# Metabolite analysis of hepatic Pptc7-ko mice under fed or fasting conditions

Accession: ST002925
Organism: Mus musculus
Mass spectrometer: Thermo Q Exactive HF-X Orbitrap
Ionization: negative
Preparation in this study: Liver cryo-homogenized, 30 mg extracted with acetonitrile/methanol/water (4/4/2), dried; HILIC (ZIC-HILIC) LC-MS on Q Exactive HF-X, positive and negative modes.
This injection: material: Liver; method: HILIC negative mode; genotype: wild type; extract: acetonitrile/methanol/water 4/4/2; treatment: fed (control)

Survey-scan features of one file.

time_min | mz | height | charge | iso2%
11.08 | 85.0285 | 2.4e6 | - | -
11.08 | 341.0909 | 1.5e6 | 1 | -
11.08 | 116.0244 | 1.4e6 | - | -
11.08 | 159.9294 | 1.2e6 | - | -
11.08 | 536.0686 | 8.3e5 | - | -
11.08 | 408.8689 | 6.0e5 | - | -
11.08 | 357.0858 | 5.0e5 | - | -
11.09 | 271.0570 | 3.8e6 | - | -
11.09 | 317.0987 | 3.2e6 | 1 | -
11.09 | 269.0336 | 2.9e6 | 1 | -
11.09 | 303.0832 | 2.5e6 | 1 | -
11.09 | 283.0491 | 2.0e6 | 1 | -
11.09 | 351.1050 | 1.7e6 | - | -
11.09 | 259.9867 | 1.0e6 | - | -
11.09 | 352.0707 | 6.2e5 | - | -
11.09 | 96.0081 | 5.8e5 | - | -
11.09 | 197.9858 | 5.7e5 | - | -
11.09 | 111.0073 | 5.6e5 | - | -
11.09 | 298.0688 | 5.3e5 | - | -
11.09 | 350.8604 | 4.7e5 | - | -
11.10 | 131.0816 | 3.8e6 | 1 | -
11.10 | 219.0505 | 8.3e5 | - | -
11.10 | 135.9700 | 7.0e5 | - | -
11.11 | 214.0481 | 2.0e6 | - | -
11.11 | 334.0266 | 2.0e6 | 1 | -
11.11 | 412.0038 | 1.5e6 | - | -
11.11 | 236.9528 | 1.0e6 | 1 | -
11.11 | 98.0601 | 9.5e5 | - | -
11.11 | 237.9500 | 8.0e5 | - | -
11.11 | 161.0577 | 7.8e5 | - | -
11.11 | 343.1119 | 7.4e5 | - | -
11.11 | 203.0555 | 6.6e5 | - | -
11.11 | 363.0980 | 6.6e5 | - | -
11.11 | 256.9191 | 5.7e5 | - | -
11.12 | 313.9308 | 2.5e6 | - | -
11.12 | 146.9650 | 1.2e6 | - | -
11.12 | 302.1606 | 6.9e5 | - | -
11.12 | 159.0654 | 6.3e5 | - | -
11.12 | 254.0151 | 5.5e5 | - | -
11.12 | 564.0643 | 4.9e5 | - | -
11.13 | 71.0127 | 1.6e6 | - | -
11.13 | 210.9311 | 1.2e6 | - | -
11.13 | 506.0791 | 4.7e5 | - | -
11.14 | 203.0667 | 3.4e6 | 1 | -
11.14 | 208.9340 | 3.3e6 | - | -
11.14 | 185.0560 | 1.3e6 | - | -
11.14 | 171.0403 | 6.5e5 | - | -
11.15 | 556.9603 | 1.5e6 | 1 | 10
11.15 | 574.9711 | 1.4e6 | 1 | -
11.15 | 113.9356 | 1.1e6 | - | -
11.15 | 275.0231 | 1.1e6 | - | -
11.15 | 496.9938 | 3.4e6 | 1 | 8
11.15 | 588.0750 | 2.9e6 | 1 | -
11.15 | 345.0102 | 2.3e6 | 1 | -
11.15 | 707.0311 | 1.8e6 | 1 | -
11.15 | 243.0272 | 1.1e6 | - | -
11.15 | 405.0314 | 1.1e6 | - | -
11.15 | 323.3992 | 7.8e5 | - | -
11.15 | 420.9953 | 7.6e5 | - | -
11.15 | 457.0499 | 7.2e5 | - | -
11.15 | 652.9485 | 7.0e5 | - | -
11.15 | 669.0462 | 6.9e5 | - | -
11.15 | 259.0222 | 6.7e5 | - | -
11.15 | 280.0226 | 6.7e5 | - | -
11.15 | 427.0010 | 6.2e5 | - | -
11.15 | 630.1122 | 5.9e5 | - | -
11.15 | 321.0047 | 5.4e5 | - | -
11.17 | 239.0228 | 4.3e6 | 1 | -
11.17 | 322.6526 | 1.4e6 | - | -
11.17 | 500.9310 | 1.3e6 | 1 | -
11.17 | 504.9796 | 8.5e5 | - | -
11.17 | 323.4115 | 5.9e5 | - | -
11.18 | 285.0284 | 1.2e6 | - | -
11.18 | 457.0029 | 1.1e6 | - | -
11.18 | 91.0291 | 1.1e6 | - | -
11.18 | 189.0397 | 8.1e5 | - | -
11.18 | 231.0871 | 7.2e5 | - | -
11.18 | 476.9768 | 5.1e5 | - | -
11.18 | 268.9365 | 4.1e6 | - | -
11.18 | 554.9546 | 2.7e6 | 1 | -
11.18 | 560.1402 | 2.4e6 | 1 | -
11.18 | 386.0335 | 1.9e6 | - | -
11.18 | 440.9050 | 1.6e6 | - | -
11.18 | 404.8842 | 7.8e5 | - | -
11.18 | 572.9650 | 6.8e5 | - | -
11.18 | 492.0664 | 6.5e5 | - | -
11.18 | 279.5664 | 6.1e5 | - | -
11.18 | 311.0442 | 5.7e5 | - | -
11.18 | 357.0857 | 5.4e5 | - | -
11.18 | 285.9497 | 5.1e5 | - | -
11.18 | 262.0567 | 4.9e5 | - | -
11.19 | 376.9263 | 3.5e6 | - | -
11.19 | 283.9436 | 2.8e6 | - | -
11.19 | 190.9512 | 2.4e6 | - | -
11.19 | 196.8942 | 2.3e6 | - | -
11.19 | 300.9549 | 2.1e6 | - | -
11.19 | 170.9512 | 1.9e6 | - | -
11.19 | 140.9602 | 1.9e6 | - | -
11.19 | 286.9629 | 1.5e6 | - | -
11.19 | 156.9355 | 1.5e6 | - | -
